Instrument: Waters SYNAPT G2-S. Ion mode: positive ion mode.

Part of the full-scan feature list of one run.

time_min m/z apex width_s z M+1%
17.74 922.878 3.3e5 12 1 55
17.74 649.612 2.4e5 24 1 38
17.74 953.851 1.9e5 12 1 60
17.74 969.825 1.9e5 12 1 56
17.74 927.833 1.3e5 12 1 58
17.74 675.628 1.2e5 24 1 43
17.74 943.808 1.2e5 12 1 57
17.74 439.413 1.5e4 35 - -
17.79 974.910 1.6e5 14 1 63
17.79 703.658 9.6e4 23 1 46
17.79 995.840 6.5e4 14 - -
17.79 979.866 5.9e4 17 - -
17.79 1000.925 2.7e4 14 - -
17.84 663.628 4.4e5 26 1 40
17.84 936.894 4.3e5 14 1 58
17.84 962.910 4.3e5 14 1 59
17.84 988.927 1.6e5 11 1 63
17.84 941.850 1.6e5 14 1 63
17.84 957.824 1.5e5 14 1 56
17.84 967.865 1.5e5 14 1 58
17.84 983.840 1.5e5 14 1 61
17.84 1009.856 5.5e4 17 - -
17.84 1014.941 3.5e4 14 - -
17.84 715.658 2.1e4 23 1 52
17.92 950.909 3.3e5 11 1 59
17.92 677.643 2.9e5 26 1 42
17.92 971.838 1.1e5 14 1 58
17.92 955.865 1.1e5 11 1 65
17.92 993.878 5.5e4 17 1 65
17.97 976.925 3.3e5 14 1 61
17.97 997.855 1.2e5 14 1 61
17.97 981.881 1.1e5 14 1 65
17.97 1002.941 1.1e5 14 1 64
18.07 691.658 3.4e5 23 1 39
18.07 964.926 2.8e5 12 1 61
18.07 990.942 2.6e5 12 1 63
18.07 1016.957 1.2e5 12 1 67
18.07 717.674 1.0e5 23 1 44
18.07 985.855 1.0e5 12 1 60
18.07 969.880 9.8e4 12 1 63
18.07 1011.871 9.2e4 12 1 65
18.07 995.896 8.8e4 12 1 62
18.07 1042.972 4.0e4 12 - -
18.07 1021.911 3.9e4 12 1 69
18.07 743.690 2.1e4 23 1 50
18.12 705.675 1.1e5 26 1 46
18.12 978.940 1.1e5 12 1 67
18.12 731.690 3.5e4 26 1 51
18.17 1004.957 1.1e5 12 1 64
18.17 1030.972 5.4e4 12 1 67
18.17 999.868 4.6e4 15 1 66
18.17 983.894 4.4e4 15 1 71
18.17 1025.886 4.2e4 12 - -
18.17 1009.911 4.2e4 12 1 72
18.17 733.705 3.0e4 23 1 45
18.17 759.722 2.3e4 20 1 51
18.22 745.705 4.4e4 26 1 51
18.22 771.720 2.4e4 23 1 53
18.27 719.689 1.0e5 23 1 43
18.27 992.956 9.2e4 14 1 66
18.27 1018.973 8.9e4 14 1 69
18.27 1044.989 6.7e4 14 - -
18.27 1013.882 3.8e4 18 1 66
18.27 773.736 3.7e4 23 1 52
18.27 1039.902 3.7e4 9 - -
18.27 997.910 3.7e4 17 1 69
18.27 1023.927 3.4e4 14 - -
18.27 799.750 1.8e4 20 - -
18.33 1032.987 4.9e4 14 - -
18.33 1006.967 3.9e4 23 1 69
18.33 1059.002 3.2e4 17 - -
18.33 747.719 2.8e4 23 - -
18.33 1053.915 2.0e4 14 - -
18.33 1037.942 2.0e4 17 - -
18.33 1027.896 1.8e4 17 - -
18.33 1011.923 1.8e4 23 - -
18.45 1047.003 4.6e4 14 - -
18.45 1020.984 3.6e4 23 - -
18.45 1073.018 3.2e4 17 - -
18.45 1067.930 2.2e4 17 - -
18.45 1051.957 2.0e4 20 - -
18.45 1041.913 1.7e4 17 - -
18.45 1025.941 1.7e4 29 1 72
18.45 775.750 1.6e4 29 - -
18.45 801.766 1.4e4 15 - -
18.50 919.834 3.1e4 26 - -
18.50 1061.018 2.9e4 17 - -
18.50 1035.002 2.2e4 12 - -
18.61 1075.033 2.8e4 15 - -
18.61 1049.015 2.0e4 18 - -
18.61 1095.961 1.3e4 15 - -
18.71 1063.032 1.9e4 15 - -
18.89 360.362 2.6e4 373 - -
18.89 311.164 1.8e4 367 - -
18.99 679.511 2.0e4 379 - -
19.04 701.493 2.5e4 353 1 45
19.09 355.070 3.9e4 70 1 31
19.09 281.051 1.7e4 79 - -
19.14 195.036 1.8e5 312 1 5
19.14 237.083 4.0e4 98 - -
19.14 116.968 3.2e4 373 - -
19.14 228.105 2.7e4 127 1 17
19.14 429.089 2.4e4 70 1 44
19.14 134.978 1.4e4 335 - -
19.19 332.331 4.8e4 373 1 24
19.24 441.297 5.0e4 151 1 29
19.29 413.266 8.2e4 142 1 23
19.37 429.239 3.9e4 99 1 25
19.37 457.271 2.9e4 110 1 29
19.57 168.150 2.3e4 24 - -
